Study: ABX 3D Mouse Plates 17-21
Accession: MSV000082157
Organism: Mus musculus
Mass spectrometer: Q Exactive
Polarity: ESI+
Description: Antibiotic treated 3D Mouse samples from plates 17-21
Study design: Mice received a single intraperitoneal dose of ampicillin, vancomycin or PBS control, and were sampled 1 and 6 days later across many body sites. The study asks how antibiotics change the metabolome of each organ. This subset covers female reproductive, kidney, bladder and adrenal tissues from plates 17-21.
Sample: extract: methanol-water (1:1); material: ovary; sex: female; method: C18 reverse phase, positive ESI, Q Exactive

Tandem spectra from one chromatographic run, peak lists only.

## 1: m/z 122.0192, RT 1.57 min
122.019,100.0 97.008,22.1 84.960,14.9 78.997,6.9 99.003,4.3 60.987,2.3 104.009,2.1 116.966,1.9 102.970,1.8 62.929,1.8 80.931,1.2 120.023,1.1 95.049,1.0 54.076,0.8 68.061,0.8

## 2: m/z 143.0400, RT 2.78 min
120.024,100.0 84.960,35.8 97.008,23.1 118.967,20.6 120.965,9.3 102.013,9.3 78.997,5.8 102.971,5.2 59.931,4.2 60.958,4.1 119.968,3.2 60.987,1.8 143.039,1.5 100.957,1.3 119.951,1.2

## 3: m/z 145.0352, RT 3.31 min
122.019,100.0 121.966,29.6 84.960,12.5 97.008,8.1 62.929,6.8 120.965,4.5 103.955,3.8 104.009,3.1 126.956,2.7 78.997,2.3 145.035,2.1 122.964,1.8 117.070,1.7 102.970,1.6

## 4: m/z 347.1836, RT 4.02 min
347.182,100.0 273.184,12.2 147.081,12.1 163.111,11.4 131.085,9.1 255.171,8.1 159.117,7.3 119.085,7.1 206.779,7.0 81.070,6.4

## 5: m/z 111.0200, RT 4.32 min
88.004,100.0 70.958,72.1 97.009,50.2 87.004,36.2 70.942,24.7 88.968,24.0 69.934,22.2 89.002,17.2 55.935,10.4 55.055,10.1 98.007,7.8 88.952,7.6 77.999,6.0 68.963,5.1 90.947,4.4 83.049,2.8 106.015,2.7 55.018,2.6 93.070,2.5 78.999,2.4 72.937,2.2 56.965,2.1 67.055,2.1 68.058,1.8 106.978,1.7 69.070,1.7 71.929,1.6 96.009,1.6 105.003,1.5 65.039,1.5 69.034,1.4 70.065,1.1

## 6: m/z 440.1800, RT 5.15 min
245.047,100.0 269.136,32.4 349.146,27.8 259.062,21.2 301.073,18.3 367.156,17.6 227.037,7.4 72.938,6.5 271.063,6.3 90.947,3.8 263.056,3.7 285.077,3.5 243.031,3.5 288.066,3.4 246.049,3.2 215.036,3.0 366.149,3.0 267.067,2.7 169.047,2.6 348.143,2.3 284.072,2.2 128.964,2.2 262.048,2.2 55.935,2.0 273.042,1.9 95.085,1.6 71.049,1.5 60.992,1.4

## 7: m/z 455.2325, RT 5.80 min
335.189,100.0 317.178,34.0 353.201,19.4 336.193,9.0 455.238,4.8 336.762,2.4 402.166,2.2

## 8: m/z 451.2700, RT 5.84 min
451.267,100.0 335.220,12.6 293.210,12.6 391.246,11.5 80.948,8.2 170.904,7.8 109.101,7.6

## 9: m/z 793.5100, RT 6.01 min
337.162,100.0 295.151,33.1 96.018,28.3 169.047,26.3 407.240,25.6 269.136,20.5 367.178,17.4 409.256,16.5 188.030,14.6 97.026,9.4 351.183,9.2 239.087,7.7 338.167,7.2 408.249,6.8 423.204,6.4 730.015,5.6 726.500,5.2 282.146,5.0 156.039,4.7 245.049,4.6 572.524,4.4 204.993,4.3 182.993,4.2 113.021,4.2 198.879,4.0 65.929,3.3

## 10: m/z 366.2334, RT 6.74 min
235.130,100.0 277.141,89.5 191.104,48.1 96.018,31.7 278.144,29.1 209.115,28.6 236.134,23.8 366.231,19.4 128.008,14.2 179.068,11.4 109.026,11.1 192.108,10.2 137.057,6.7 275.200,6.5 347.220,3.9 210.118,3.5 205.120,3.3 195.099,3.2 251.126,2.6 165.089,2.6 348.225,2.5 101.060,2.4 151.073,2.3 220.140,2.3 219.136,2.2 95.086,2.1 181.084,2.0 179.106,1.9 187.000,1.8 67.054,1.6 86.018,1.5 80.024,1.5

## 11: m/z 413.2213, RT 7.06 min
311.189,100.0 293.178,49.4 367.215,12.0 329.201,9.0 312.193,4.1 334.205,3.6 56.965,2.3 294.182,2.2 293.145,1.7 177.007,1.2

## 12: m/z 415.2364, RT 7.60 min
313.204,100.0 331.215,48.9 295.195,30.5 415.236,7.6 369.231,6.7 305.337,5.8 281.994,5.4 62.023,5.0 58.082,4.3

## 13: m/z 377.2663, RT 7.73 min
377.266,100.0 184.073,14.8 112.028,11.6 337.179,4.3 301.356,4.0 336.172,3.6 119.126,3.3 98.130,3.0

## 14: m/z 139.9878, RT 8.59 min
116.972,100.0 57.935,18.1 98.961,7.7 139.988,4.1 74.097,3.6 72.937,2.7 113.964,1.5 98.984,1.1 56.943,1.1

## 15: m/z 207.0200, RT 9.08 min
115.964,100.0 133.975,26.3 184.001,10.1 165.991,7.4 116.972,5.4 113.964,4.5 156.991,3.8 114.966,1.9 138.980,1.5 142.975,1.4 131.974,1.4 84.946,1.2 102.956,1.1

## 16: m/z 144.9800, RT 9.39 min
121.966,100.0 62.929,19.0 103.956,11.9 144.982,5.0 120.965,1.4 122.971,1.3

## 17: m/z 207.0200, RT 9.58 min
115.964,100.0 133.975,24.5 184.002,10.5 165.991,6.0 116.972,4.6 113.964,2.2 94.952,1.3 142.976,1.3 116.053,1.3 156.990,1.3 165.114,1.2

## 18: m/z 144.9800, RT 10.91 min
121.966,100.0 62.929,21.1 103.956,11.1 144.982,4.7 122.969,1.9

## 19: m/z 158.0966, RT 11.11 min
158.096,100.0 90.977,36.2 55.956,2.9

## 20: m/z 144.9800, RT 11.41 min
121.966,100.0 62.929,18.2 103.956,11.2 144.982,4.3
